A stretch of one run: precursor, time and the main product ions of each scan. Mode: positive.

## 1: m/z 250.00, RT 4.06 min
244.093	239
180.894	313
180.045	241
164.920	555
144.927	195
128.953	296
113.034	260
104.993	1000
95.053	184
91.059	294
81.077	181
78.960	239
69.992	193
62.982	308

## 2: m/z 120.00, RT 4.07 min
118.086	302
106.948	226
104.109	185
100.079	334
91.929	154
90.921	159
79.059	104
67.054	109
60.081	400
60.045	1000
59.073	435
58.065	697
58.029	168
55.054	139

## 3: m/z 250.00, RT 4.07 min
244.092	442
181.028	365
180.894	431
180.045	508
164.920	767
113.034	521
104.993	1000
95.053	318
91.059	532
79.059	321
69.992	393
65.039	372
62.982	379
59.061	342

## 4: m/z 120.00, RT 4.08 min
118.086	311
106.948	265
104.109	225
100.079	317
91.929	199
90.921	221
79.059	99
67.054	108
60.081	465
60.045	1000
59.073	444
58.065	728
58.029	177
55.054	139

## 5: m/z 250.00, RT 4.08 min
244.092	681
181.028	704
180.894	489
180.045	902
164.920	763
137.029	500
113.034	814
104.993	1000
97.011	597
95.053	544
91.059	796
69.992	621
65.039	498
59.061	702

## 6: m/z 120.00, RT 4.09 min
118.086	279
106.948	236
104.109	195
100.079	310
91.929	190
90.921	231
67.054	105
60.081	429
60.045	1000
59.073	377
59.061	92
58.065	656
58.029	173
55.054	142

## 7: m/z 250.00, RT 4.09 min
244.092	577
181.028	676
180.045	894
164.920	489
160.045	613
137.029	964
119.019	1000
113.034	680
104.993	689
97.011	602
91.059	808
69.992	547
65.039	514
59.061	712

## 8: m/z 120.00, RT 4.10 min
118.086	226
106.948	223
104.109	226
100.079	283
91.929	180
90.921	195
84.087	104
60.081	437
60.045	1000
59.073	324
59.061	101
58.065	596
58.029	136
55.054	139

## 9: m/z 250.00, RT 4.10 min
244.092	363
181.028	426
180.045	532
178.056	478
160.045	673
137.029	976
119.019	1000
113.034	427
104.993	318
97.011	400
91.059	476
69.992	350
65.039	321
59.061	547

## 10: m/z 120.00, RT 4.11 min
118.086	208
106.948	231
104.109	216
101.011	110
100.079	281
91.929	168
90.921	200
60.081	480
60.045	1000
59.073	323
59.061	108
58.065	619
58.029	140
55.054	123

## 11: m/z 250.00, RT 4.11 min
244.092	229
181.029	257
180.045	339
179.040	238
178.056	397
160.045	658
142.035	275
137.029	853
136.045	269
119.019	1000
113.034	256
97.011	222
91.059	291
59.061	385

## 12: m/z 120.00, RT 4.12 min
118.086	167
106.948	203
104.109	196
101.011	139
100.079	219
91.929	142
90.921	160
60.081	422
60.045	1000
59.073	266
59.061	104
58.065	508
58.029	132
55.054	129

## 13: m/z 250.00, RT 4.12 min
244.092	171
181.029	180
180.045	270
179.040	198
178.056	392
160.045	690
142.035	326
137.029	750
136.045	246
119.019	1000
113.034	200
91.059	242
69.992	169
59.061	278

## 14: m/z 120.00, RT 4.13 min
118.086	140
106.948	186
104.109	149
101.011	140
100.079	251
91.929	142
90.921	174
60.081	361
60.045	1000
59.073	204
59.061	90
58.065	429
58.029	119
55.054	108

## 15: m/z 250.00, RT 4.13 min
180.044	201
179.040	197
178.056	373
160.045	726
142.035	348
137.029	625
136.045	216
121.016	152
119.019	1000
118.035	164
113.034	167
101.011	177
91.059	186
59.061	241

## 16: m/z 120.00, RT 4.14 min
118.086	109
106.948	213
104.109	145
101.011	143
100.079	207
96.049	90
91.929	162
90.921	177
60.081	306
60.045	1000
59.073	168
58.065	353
58.029	111
55.054	106

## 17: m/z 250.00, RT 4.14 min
219.020	152
180.044	178
179.040	174
178.056	405
160.045	839
142.035	395
137.029	588
136.045	229
119.019	1000
118.035	188
113.034	156
101.011	185
91.059	150
59.061	232

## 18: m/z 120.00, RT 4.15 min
118.086	74
106.948	267
104.109	127
101.011	132
100.079	147
91.929	182
90.921	204
84.087	79
60.081	249
60.045	1000
59.073	129
58.065	296
58.029	73
55.054	87

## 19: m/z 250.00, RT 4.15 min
180.044	151
179.040	164
178.056	408
162.043	149
160.045	956
142.035	479
137.029	502
136.045	259
121.016	151
119.019	1000
118.035	214
113.034	150
101.011	198
59.061	204

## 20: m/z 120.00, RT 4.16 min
106.948	202
104.109	97
101.011	100
100.079	113
96.049	69
91.929	145
90.921	170
88.943	62
60.081	208
60.045	1000
59.073	81
58.065	204
58.029	66
55.054	57

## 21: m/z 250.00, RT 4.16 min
244.092	137
219.020	139
180.044	137
178.056	412
162.043	150
160.045	1000
142.035	487
137.029	422
136.045	225
119.019	937
118.035	215
113.034	146
101.011	185
59.061	146

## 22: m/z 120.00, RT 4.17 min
106.948	157
104.109	84
101.011	117
100.079	104
96.049	82
91.929	113
90.921	128
84.087	52
60.081	192
60.045	1000
59.073	64
58.065	164
58.029	56
55.054	51

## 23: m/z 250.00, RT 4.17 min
244.092	128
178.056	399
162.043	151
161.046	141
160.045	1000
142.035	520
137.029	367
136.045	207
121.016	137
119.019	856
118.035	217
113.034	136
101.011	236
59.061	126

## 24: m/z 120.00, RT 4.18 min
106.948	123
104.109	82
101.011	107
100.079	107
96.049	78
91.929	92
90.921	114
63.929	51
60.081	180
60.045	1000
59.073	57
58.065	154
58.029	64
55.054	53

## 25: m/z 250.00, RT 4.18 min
244.092	145
219.020	162
178.056	368
162.043	142
160.045	1000
142.035	550
137.029	385
136.045	202
119.019	977
118.035	220
113.034	143
101.011	242
98.978	186
56.965	156

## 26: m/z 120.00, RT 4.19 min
106.948	92
104.109	75
101.011	109
100.079	116
98.979	55
96.049	76
91.929	70
90.921	76
60.081	148
60.045	1000
59.073	47
58.065	128
58.029	59
55.054	52

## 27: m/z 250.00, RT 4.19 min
219.020	152
178.056	351
162.043	154
160.045	1000
142.035	554
137.029	349
136.045	190
119.019	990
118.035	225
116.985	238
113.034	158
101.011	258
98.978	370
56.965	340

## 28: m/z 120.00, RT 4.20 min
116.986	65
106.948	105
104.109	87
101.011	152
100.079	111
98.979	116
96.049	87
91.929	75
90.921	92
60.081	198
60.045	1000
58.065	168
58.029	63
56.965	103

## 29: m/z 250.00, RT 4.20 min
219.020	162
178.056	346
162.043	160
160.045	988
142.035	505
137.029	351
136.045	172
119.019	1000
118.035	230
116.986	394
113.034	156
101.011	305
98.979	643
56.965	546

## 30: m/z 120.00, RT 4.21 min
116.986	88
106.948	89
104.109	84
101.011	166
100.079	113
98.979	171
96.049	95
91.929	68
90.921	76
60.081	179
60.045	1000
58.065	161
58.029	72
56.965	149

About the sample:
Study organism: Air samples (PM2.5)
MS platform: Q Exactive HF-X
This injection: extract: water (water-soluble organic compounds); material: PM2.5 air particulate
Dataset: MCOH LC-Orbitrap HRMS ESI+ WSOC Dataset
Accession: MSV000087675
